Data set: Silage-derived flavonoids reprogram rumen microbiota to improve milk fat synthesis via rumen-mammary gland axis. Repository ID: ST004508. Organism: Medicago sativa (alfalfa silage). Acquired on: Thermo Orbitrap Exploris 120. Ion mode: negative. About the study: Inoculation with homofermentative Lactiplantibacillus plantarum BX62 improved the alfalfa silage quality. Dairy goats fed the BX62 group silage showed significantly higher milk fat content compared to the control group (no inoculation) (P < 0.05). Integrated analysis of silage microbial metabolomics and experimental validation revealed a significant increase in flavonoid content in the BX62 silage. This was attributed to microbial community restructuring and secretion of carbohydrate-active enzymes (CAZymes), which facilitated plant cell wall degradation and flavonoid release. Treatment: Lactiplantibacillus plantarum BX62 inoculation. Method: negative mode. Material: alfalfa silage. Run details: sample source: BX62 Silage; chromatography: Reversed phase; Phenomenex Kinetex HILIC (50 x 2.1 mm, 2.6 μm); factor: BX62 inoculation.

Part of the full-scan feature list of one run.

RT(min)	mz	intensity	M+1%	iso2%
3.50	461.201	1.2e6	-	-
3.50	1089.505	6.6e6	64	20
3.50	73.350	4.5e6	-	-
3.50	631.107	4.2e6	40	-
3.50	197.117	3.1e6	-	-
3.50	331.174	2.2e6	-	-
3.50	749.169	1.5e6	58	-
3.50	777.294	1.3e6	-	-
3.50	250.071	1.3e6	-	-
3.50	1038.526	1.1e6	123	-
3.51	287.185	3.8e6	-	-
3.51	331.117	3.1e6	-	-
3.51	259.117	2.8e6	-	-
3.51	943.175	2.4e6	-	-
3.51	301.070	2.1e6	-	-
3.51	989.210	2.0e6	-	-
3.51	1127.226	2.0e6	73	-
3.51	681.118	1.9e6	-	-
3.51	401.181	1.4e6	-	-
3.52	478.229	6.0e6	21	-
3.52	889.288	4.0e6	58	-
3.52	77.236	3.6e6	-	-
3.52	949.486	3.3e6	84	-
3.52	673.282	3.2e6	40	-
3.52	957.466	3.0e6	53	-
3.52	1030.522	2.8e6	117	-
3.52	1023.486	2.4e6	118	-
3.52	377.171	2.2e6	-	-
3.52	877.315	2.0e6	80	-
3.52	629.283	1.9e6	96	-
3.52	82.267	1.8e6	-	-
3.52	489.048	1.6e6	-	-
3.52	369.154	1.5e6	-	-
3.52	471.151	1.4e6	-	-
3.52	580.144	1.4e6	-	-
3.52	437.049	1.2e6	-	-
3.52	365.041	7.3e6	17	32
3.52	1125.485	6.1e6	51	34
3.52	451.162	4.6e6	-	-
3.52	88.988	4.1e6	-	-
3.52	347.087	4.1e6	-	-
3.52	1114.524	2.7e6	113	-
3.52	419.061	2.6e6	-	-
3.52	373.185	2.6e6	-	-
3.52	441.117	2.5e6	-	-
3.52	942.459	2.5e6	124	-
3.52	1042.495	1.9e6	-	-
3.52	566.128	1.8e6	-	-
3.52	971.481	1.7e6	59	-
3.52	675.297	1.5e6	-	-
3.52	515.248	1.5e6	-	-
3.52	1032.027	1.4e6	-	-
3.52	643.264	1.3e6	-	-
3.52	423.168	1.2e6	-	-
3.52	289.081	1.2e6	-	-
3.52	77.347	1.1e6	-	-
3.52	496.217	1.1e6	-	-
3.52	347.679	1.1e6	-	-
3.52	363.237	1.0e6	-	-
3.52	626.306	1.0e6	-	-
3.52	319.063	1.0e6	-	-
3.53	855.211	5.4e6	46	-
3.53	795.915	3.5e6	52	-
3.53	619.154	3.3e6	34	-
3.53	257.138	2.6e6	-	-
3.53	414.247	2.2e6	-	-
3.53	562.239	2.1e6	76	-
3.53	493.253	1.8e6	55	-
3.53	139.112	1.6e6	-	-
3.53	884.455	1.6e6	66	-
3.53	671.268	1.5e6	-	-
3.53	638.302	1.4e6	55	-
3.53	307.190	1.3e6	-	-
3.53	990.213	1.3e6	-	-
3.53	288.126	1.3e6	-	-
3.53	415.231	1.2e6	-	-
3.53	523.244	1.2e6	-	-
3.53	197.008	1.1e6	-	-
3.53	336.148	1.1e6	-	-
3.53	944.177	9.7e5	-	-
3.53	519.243	4.7e6	23	-
3.53	876.449	3.7e6	99	-
3.53	589.285	3.0e6	31	-
3.53	727.276	2.4e6	79	-
3.53	447.001	2.2e6	-	-
3.53	796.284	2.2e6	96	-
3.53	517.226	2.0e6	-	-
3.53	1041.487	1.9e6	117	-
3.53	409.114	1.7e6	-	-
3.53	428.989	1.6e6	-	-
3.53	159.102	1.5e6	-	-
3.53	605.139	1.5e6	-	-
3.53	655.273	1.3e6	-	-
3.53	643.107	1.2e6	-	-
3.53	1042.992	1.2e6	-	-
3.53	589.238	1.2e6	-	-
3.53	415.192	1.2e6	-	-
3.53	531.184	9.8e5	-	-
3.54	957.504	6.4e6	60	16
3.54	361.222	4.2e6	-	-
